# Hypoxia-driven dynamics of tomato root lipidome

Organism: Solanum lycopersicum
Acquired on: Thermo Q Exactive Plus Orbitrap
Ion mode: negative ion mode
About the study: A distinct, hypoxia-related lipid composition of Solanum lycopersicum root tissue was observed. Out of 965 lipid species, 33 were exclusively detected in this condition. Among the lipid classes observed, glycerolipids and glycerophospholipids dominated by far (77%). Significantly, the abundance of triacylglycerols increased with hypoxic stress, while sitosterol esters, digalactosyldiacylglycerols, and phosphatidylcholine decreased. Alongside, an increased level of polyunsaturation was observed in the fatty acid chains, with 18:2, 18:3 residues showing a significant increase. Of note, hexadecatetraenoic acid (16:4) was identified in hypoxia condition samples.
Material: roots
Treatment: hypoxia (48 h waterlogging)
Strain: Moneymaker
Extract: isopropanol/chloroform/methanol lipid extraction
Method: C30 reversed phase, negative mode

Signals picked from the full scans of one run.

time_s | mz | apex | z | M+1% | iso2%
2118 | 158.892 | 1.2e5 | - | - | -
2118 | 112.998 | 8.0e4 | - | - | -
2124 | 453.226 | 5.8e4 | - | - | -
2124 | 118.028 | 4.9e4 | - | - | -
2126 | 112.981 | 3.1e5 | - | - | -
2126 | 372.227 | 6.6e4 | - | - | -
2134 | 354.216 | 7.9e4 | - | - | -
2139 | 158.892 | 9.7e4 | - | - | -
2146 | 112.998 | 7.2e4 | - | - | -
2149 | 113.023 | 3.6e5 | - | - | -
2149 | 112.980 | 2.5e5 | - | - | -
2150 | 138.018 | 4.1e5 | - | - | -
2150 | 158.892 | 8.5e4 | - | - | -
2154 | 112.980 | 2.8e5 | - | - | -
2154 | 103.039 | 2.5e5 | - | - | -
2155 | 261.134 | 7.5e4 | - | - | -
2165 | 197.081 | 6.3e4 | - | - | -
2167 | 112.981 | 2.7e5 | - | - | -
2167 | 158.892 | 1.1e5 | - | - | -
2167 | 112.998 | 9.2e4 | - | - | -
2173 | 113.024 | 2.7e5 | - | - | -
2175 | 100.945 | 7.0e4 | - | - | -
2178 | 112.945 | 2.8e5 | - | - | -
2180 | 438.209 | 2.8e5 | - | - | -
2180 | 158.892 | 1.0e5 | - | - | -
2181 | 113.023 | 3.5e5 | - | - | -
2184 | 112.989 | 2.4e5 | - | - | -
2184 | 112.991 | 9.5e4 | - | - | -
2188 | 484.215 | 6.1e4 | - | - | -
2189 | 112.980 | 2.7e5 | - | - | -
2199 | 158.892 | 9.9e4 | - | - | -
2206 | 158.892 | 9.3e4 | - | - | -
2215 | 138.018 | 4.2e5 | - | - | -
2215 | 112.980 | 3.2e5 | - | - | -
2217 | 158.892 | 9.4e4 | - | - | -
2217 | 112.998 | 9.0e4 | - | - | -
2217 | 119.034 | 5.9e4 | - | - | -
2219 | 113.024 | 2.5e5 | - | - | -
2219 | 112.946 | 2.5e5 | - | - | -
2220 | 483.211 | 1.6e5 | - | - | -
2220 | 233.103 | 5.0e4 | - | - | -
2222 | 113.023 | 3.8e5 | - | - | -
2227 | 112.981 | 2.6e5 | - | - | -
2233 | 112.988 | 3.2e5 | - | - | -
2236 | 112.980 | 2.8e5 | - | - | -
2236 | 158.990 | 6.2e4 | - | - | -
2236 | 155.034 | 5.5e4 | - | - | -
2238 | 112.998 | 1.0e5 | - | - | -
2238 | 212.845 | 5.8e4 | - | - | -
2240 | 112.980 | 3.2e5 | - | - | -
2240 | 598.191 | 1.1e5 | - | - | -
2246 | 169.050 | 6.5e4 | - | - | -
2251 | 139.006 | 8.1e4 | - | - | -
2253 | 103.039 | 2.6e5 | - | - | -
2256 | 158.892 | 9.9e4 | - | - | -
2262 | 553.205 | 1.1e5 | - | - | -
2264 | 119.106 | 1.5e5 | - | - | -
2271 | 158.892 | 1.0e5 | - | - | -
2272 | 112.944 | 2.4e5 | - | - | -
2274 | 675.144 | 5.0e4 | - | - | -
2275 | 225.061 | 1.0e5 | - | - | -
2277 | 158.892 | 8.8e4 | - | - | -
2279 | 138.018 | 4.3e5 | - | - | -
2279 | 112.981 | 3.1e5 | - | - | -
2279 | 112.946 | 2.9e5 | - | - | -
2279 | 385.939 | 5.7e4 | - | - | -
2280 | 112.980 | 3.1e5 | - | - | -
2280 | 500.202 | 9.3e4 | - | - | -
2284 | 158.892 | 9.2e4 | - | - | -
2284 | 497.252 | 5.9e4 | - | - | -
2285 | 112.987 | 2.6e5 | - | - | -
2287 | 128.958 | 2.2e5 | - | - | -
2288 | 113.023 | 3.8e5 | - | - | -
2288 | 473.182 | 1.5e5 | - | - | -
2290 | 103.039 | 2.4e5 | - | - | -
2290 | 496.189 | 7.5e4 | - | - | -
2292 | 112.972 | 5.0e4 | - | - | -
2293 | 112.997 | 8.5e4 | - | - | -
2295 | 113.024 | 2.9e5 | - | - | -
2298 | 112.980 | 2.8e5 | - | - | -
2300 | 113.023 | 3.5e5 | - | - | -
2300 | 187.941 | 1.5e5 | - | - | -
2301 | 249.978 | 3.0e5 | - | - | -
2301 | 597.189 | 2.7e5 | - | - | -
2303 | 238.932 | 4.5e5 | - | - | -
2303 | 204.940 | 3.8e5 | - | - | -
2303 | 232.930 | 3.5e5 | - | - | -
2303 | 235.931 | 3.1e5 | - | - | -
2303 | 202.939 | 2.8e5 | - | - | -
2303 | 198.941 | 2.6e5 | - | - | -
2303 | 201.940 | 2.6e5 | - | - | -
2303 | 200.939 | 1.7e5 | - | - | -
2303 | 206.942 | 1.4e5 | - | - | -
2303 | 203.940 | 1.4e5 | - | - | -
2303 | 583.136 | 1.3e5 | - | - | -
2303 | 178.887 | 8.7e4 | - | - | -
2303 | 102.955 | 8.6e4 | - | - | -
2303 | 303.914 | 8.1e4 | - | - | -
2303 | 306.919 | 6.0e4 | - | - | -
2305 | 112.981 | 2.9e5 | - | - | -
2305 | 114.988 | 2.7e5 | - | - | -
2305 | 452.923 | 1.9e5 | - | - | -
2305 | 196.946 | 1.7e5 | - | - | -
2305 | 400.910 | 1.6e5 | - | - | -
2305 | 127.036 | 1.5e5 | - | - | -
2305 | 520.910 | 1.2e5 | - | - | -
2305 | 157.011 | 8.8e4 | - | - | -
2305 | 142.995 | 5.5e4 | - | - | -
2306 | 260.916 | 2.8e5 | - | - | -
2306 | 195.991 | 2.7e5 | - | - | -
2306 | 125.928 | 2.6e5 | - | - | -
2306 | 157.900 | 2.5e5 | - | - | -
2306 | 328.904 | 1.3e5 | - | - | -
2306 | 262.912 | 1.0e5 | - | - | -
2306 | 115.914 | 9.4e4 | - | - | -
2306 | 329.901 | 7.5e4 | - | - | -
2306 | 164.947 | 7.4e4 | - | - | -
2306 | 397.889 | 5.9e4 | - | - | -
2306 | 295.006 | 5.6e4 | - | - | -
2308 | 261.914 | 2.9e5 | - | - | -
2308 | 134.920 | 2.4e5 | - | - | -
2308 | 280.898 | 1.6e5 | - | - | -
2308 | 226.963 | 9.0e4 | - | - | -
2308 | 159.982 | 8.8e4 | - | - | -
2308 | 629.126 | 6.2e4 | - | - | -
2309 | 228.905 | 4.4e5 | - | - | -
2309 | 187.888 | 4.1e5 | - | - | -
2309 | 160.892 | 3.4e5 | - | - | -
2309 | 118.935 | 3.4e5 | - | - | -
2309 | 312.836 | 3.3e5 | - | - | -
2309 | 159.893 | 3.3e5 | - | - | -
2309 | 192.890 | 2.9e5 | - | - | -
2309 | 189.888 | 2.9e5 | - | - | -
2309 | 186.887 | 2.9e5 | - | - | -
2309 | 156.894 | 2.9e5 | - | - | -
2309 | 118.931 | 2.4e5 | - | - | -
2309 | 101.923 | 2.3e5 | - | - | -
2309 | 160.990 | 2.1e5 | - | - | -
2309 | 115.915 | 2.0e5 | - | - | -
2309 | 158.892 | 1.9e5 | - | - | -
2309 | 116.923 | 1.9e5 | - | - | -
2309 | 116.968 | 1.9e5 | - | - | -
2309 | 164.894 | 1.8e5 | - | - | -
2309 | 328.810 | 1.6e5 | - | - | -
2309 | 115.940 | 1.3e5 | - | - | -
2309 | 150.888 | 9.4e4 | - | - | -
2309 | 143.898 | 8.6e4 | - | - | -
2309 | 144.897 | 7.9e4 | - | - | -
2309 | 144.959 | 7.8e4 | - | - | -
2309 | 142.979 | 7.6e4 | - | - | -
2309 | 161.885 | 7.1e4 | - | - | -
2309 | 159.884 | 6.9e4 | - | - | -
2309 | 102.936 | 6.3e4 | - | - | -
2309 | 194.883 | 6.2e4 | - | - | -
2309 | 158.885 | 5.7e4 | - | - | -
2311 | 330.857 | 4.3e5 | - | - | -
2311 | 184.889 | 4.3e5 | - | - | -
2311 | 242.906 | 3.6e5 | - | - | -
2311 | 235.085 | 3.6e5 | - | - | -
2311 | 236.083 | 3.6e5 | 1 | 14 | -
2311 | 332.855 | 3.2e5 | - | - | -
2311 | 335.856 | 3.1e5 | - | - | -
2311 | 228.853 | 2.9e5 | - | - | -
2311 | 115.960 | 2.0e5 | - | - | -
2311 | 161.893 | 1.8e5 | - | - | -
2311 | 275.896 | 1.8e5 | - | - | -
2311 | 246.824 | 1.6e5 | - | - | -
2311 | 161.917 | 1.4e5 | - | - | -
2311 | 101.940 | 1.3e5 | - | - | -
2311 | 193.027 | 1.2e5 | - | - | -
2311 | 159.039 | 8.4e4 | - | - | -
2311 | 146.897 | 8.3e4 | - | - | -
2311 | 201.849 | 7.3e4 | - | - | -
2311 | 132.927 | 7.2e4 | - | - | -
2311 | 132.972 | 7.2e4 | - | - | -
2311 | 419.875 | 6.8e4 | - | - | -
2311 | 175.888 | 5.8e4 | - | - | -
2311 | 105.946 | 5.6e4 | - | - | -
2311 | 409.845 | 5.2e4 | - | - | -
2311 | 240.911 | 5.1e4 | - | - | -
2313 | 148.938 | 2.6e5 | - | - | -
2313 | 202.857 | 2.2e5 | - | - | -
2313 | 193.930 | 1.9e5 | - | - | -
2313 | 237.080 | 1.5e5 | - | - | -
2313 | 144.916 | 1.4e5 | - | - | -
2313 | 195.033 | 1.2e5 | - | - | -
2313 | 158.967 | 1.0e5 | - | - | -
2313 | 222.030 | 9.7e4 | - | - | -
2313 | 243.906 | 7.7e4 | - | - | -
2313 | 242.823 | 7.1e4 | - | - | -
2313 | 272.901 | 6.8e4 | - | - | -
2313 | 191.883 | 6.2e4 | - | - | -
2313 | 158.923 | 6.0e4 | - | - | -
2313 | 162.916 | 5.6e4 | - | - | -
2314 | 198.864 | 3.2e5 | - | - | -
2314 | 193.038 | 2.3e5 | - | - | -
2314 | 176.912 | 2.2e5 | - | - | -
2314 | 115.880 | 2.1e5 | - | - | -
2314 | 132.979 | 9.2e4 | - | - | -
2314 | 229.937 | 8.2e4 | - | - | -
2314 | 199.882 | 7.7e4 | - | - | -
2314 | 140.899 | 7.5e4 | - | - | -
2314 | 132.915 | 7.5e4 | - | - | -
2314 | 306.906 | 7.0e4 | - | - | -
2314 | 390.870 | 7.0e4 | - | - | -
2314 | 150.915 | 7.0e4 | - | - | -
2314 | 344.851 | 6.4e4 | - | - | -
2314 | 193.917 | 6.2e4 | - | - | -
2314 | 176.887 | 5.8e4 | - | - | -
2314 | 179.983 | 5.5e4 | - | - | -
2314 | 198.885 | 5.2e4 | - | - | -
2314 | 304.866 | 5.1e4 | - | - | -
2314 | 100.899 | 5.0e4 | - | - | -
2316 | 116.931 | 1.5e5 | - | - | -
2316 | 102.932 | 1.4e5 | - | - | -
2316 | 103.930 | 9.3e4 | - | - | -
2316 | 158.968 | 8.7e4 | - | - | -
2316 | 158.909 | 8.4e4 | - | - | -
2316 | 132.872 | 6.5e4 | - | - | -
2317 | 128.927 | 2.4e5 | - | - | -
2317 | 100.929 | 6.0e4 | - | - | -
2319 | 115.915 | 2.0e5 | - | - | -
2319 | 351.907 | 8.5e4 | - | - | -
2319 | 257.856 | 6.9e4 | - | - | -
2321 | 134.921 | 3.0e5 | - | - | -
2321 | 362.875 | 1.6e5 | - | - | -
2321 | 229.854 | 8.9e4 | - | - | -
2321 | 260.844 | 8.7e4 | - | - | -
2321 | 196.885 | 6.7e4 | - | - | -
2321 | 104.928 | 6.4e4 | - | - | -
2322 | 307.904 | 1.1e5 | - | - | -
2322 | 218.852 | 1.1e5 | - | - | -
2322 | 203.936 | 6.7e4 | - | - | -
2324 | 217.853 | 3.4e5 | - | - | -
2324 | 260.899 | 2.8e5 | - | - | -
2324 | 214.859 | 1.7e5 | - | - | -
2324 | 116.885 | 1.3e5 | - | - | -
2324 | 144.928 | 1.2e5 | - | - | -
2324 | 116.931 | 1.2e5 | - | - | -
2324 | 144.978 | 1.0e5 | - | - | -
2324 | 300.784 | 9.9e4 | - | - | -
2324 | 301.904 | 8.6e4 | - | - | -
2324 | 415.881 | 7.4e4 | - | - | -
2324 | 199.864 | 5.9e4 | - | - | -
2325 | 193.931 | 1.5e5 | - | - | -
2325 | 358.826 | 1.5e5 | 1 | 36 | -
2325 | 245.849 | 1.2e5 | - | - | -
2327 | 115.878 | 1.8e5 | - | - | -
2328 | 144.865 | 1.2e5 | - | - | -
2330 | 307.881 | 9.5e4 | - | - | -
2330 | 299.776 | 8.3e4 | - | - | -
2332 | 116.933 | 5.4e4 | - | - | -
2332 | 183.855 | 5.0e4 | - | - | -
2335 | 115.960 | 1.6e5 | - | - | -
2336 | 159.039 | 5.8e4 | - | - | -
2338 | 132.917 | 5.8e4 | - | - | -
2338 | 242.854 | 5.4e4 | - | - | -
2340 | 144.916 | 1.3e5 | - | - | -
2340 | 132.972 | 5.5e4 | - | - | -
2341 | 116.969 | 9.5e4 | - | - | -
2341 | 115.926 | 5.1e4 | - | - | -
2343 | 201.113 | 1.3e5 | - | - | -
2343 | 188.100 | 8.7e4 | - | - | -
2343 | 174.084 | 5.6e4 | - | - | -
2344 | 130.928 | 4.7e5 | - | - | -
2344 | 115.879 | 1.6e5 | - | - | -
2344 | 144.866 | 1.1e5 | - | - | -
2346 | 112.998 | 1.1e5 | - | - | -
2346 | 127.039 | 9.5e4 | - | - | -
2346 | 158.909 | 5.9e4 | - | - | -
2346 | 112.989 | 5.6e4 | - | - | -
2346 | 132.872 | 5.1e4 | - | - | -
2348 | 144.917 | 1.1e5 | - | - | -
2349 | 178.948 | 6.4e4 | - | - | -
2354 | 189.007 | 9.8e4 | - | - | -
2355 | 295.867 | 5.7e4 | - | - | -
2357 | 100.925 | 4.4e5 | - | - | -
2357 | 144.928 | 1.2e5 | - | - | -
2357 | 132.927 | 5.5e4 | - | - | -
2359 | 158.981 | 5.6e4 | - | - | -
2366 | 130.928 | 4.4e5 | - | - | -
2366 | 116.923 | 1.0e5 | - | - | -
2368 | 189.931 | 8.1e4 | - | - | -
2370 | 158.981 | 5.5e4 | - | - | -
2371 | 137.891 | 6.2e4 | - | - | -
2374 | 115.960 | 1.4e5 | - | - | -
2374 | 144.980 | 8.8e4 | - | - | -
2375 | 116.931 | 7.9e4 | - | - | -
2377 | 115.915 | 1.6e5 | - | - | -
2377 | 116.923 | 9.6e4 | - | - | -
2379 | 188.100 | 9.8e4 | - | - | -
2385 | 144.916 | 1.0e5 | - | - | -
2385 | 159.040 | 5.4e4 | - | - | -
2386 | 115.960 | 1.4e5 | - | - | -
2386 | 101.940 | 1.4e5 | - | - | -
2388 | 132.917 | 5.2e4 | - | - | -
2390 | 115.915 | 1.7e5 | - | - | -
2392 | 130.928 | 4.2e5 | - | - | -
2393 | 116.924 | 1.1e5 | - | - | -
2395 | 115.959 | 1.3e5 | - | - | -
2395 | 144.916 | 1.1e5 | - | - | -
2396 | 100.925 | 4.6e5 | - | - | -
2396 | 116.969 | 6.1e4 | - | - | -
2396 | 158.981 | 5.2e4 | - | - | -
2401 | 132.927 | 5.5e4 | - | - | -
2405 | 116.931 | 7.5e4 | - | - | -
2405 | 111.007 | 6.7e4 | - | - | -
2408 | 100.924 | 4.2e5 | - | - | -
2409 | 147.920 | 4.1e5 | - | - | -
2409 | 144.928 | 1.1e5 | - | - | -
2411 | 101.940 | 1.3e5 | - | - | -
2411 | 116.924 | 1.0e5 | - | - | -
2411 | 116.931 | 7.9e4 | - | - | -
2412 | 112.998 | 8.0e4 | - | - | -
2414 | 115.915 | 1.5e5 | - | - | -
2414 | 115.878 | 1.4e5 | - | - | -
2415 | 144.916 | 1.1e5 | - | - | -
2416 | 148.938 | 1.5e5 | - | - | -
2418 | 115.960 | 1.3e5 | - | - | -
2418 | 144.980 | 8.6e4 | - | - | -
2418 | 116.932 | 6.8e4 | - | - | -
2418 | 158.981 | 5.3e4 | - | - | -
2425 | 139.002 | 8.7e4 | - | - | -
2428 | 115.916 | 1.5e5 | - | - | -
2431 | 113.023 | 1.3e5 | - | - | -
2432 | 112.998 | 7.6e4 | - | - | -
2434 | 116.924 | 1.1e5 | - | - | -
2435 | 144.866 | 9.9e4 | - | - | -
2436 | 130.928 | 3.8e5 | - | - | -
2436 | 132.927 | 5.4e4 | - | - | -
2439 | 193.931 | 1.3e5 | - | - | -
2442 | 115.916 | 1.4e5 | - | - | -
2450 | 115.915 | 1.3e5 | - | - | -
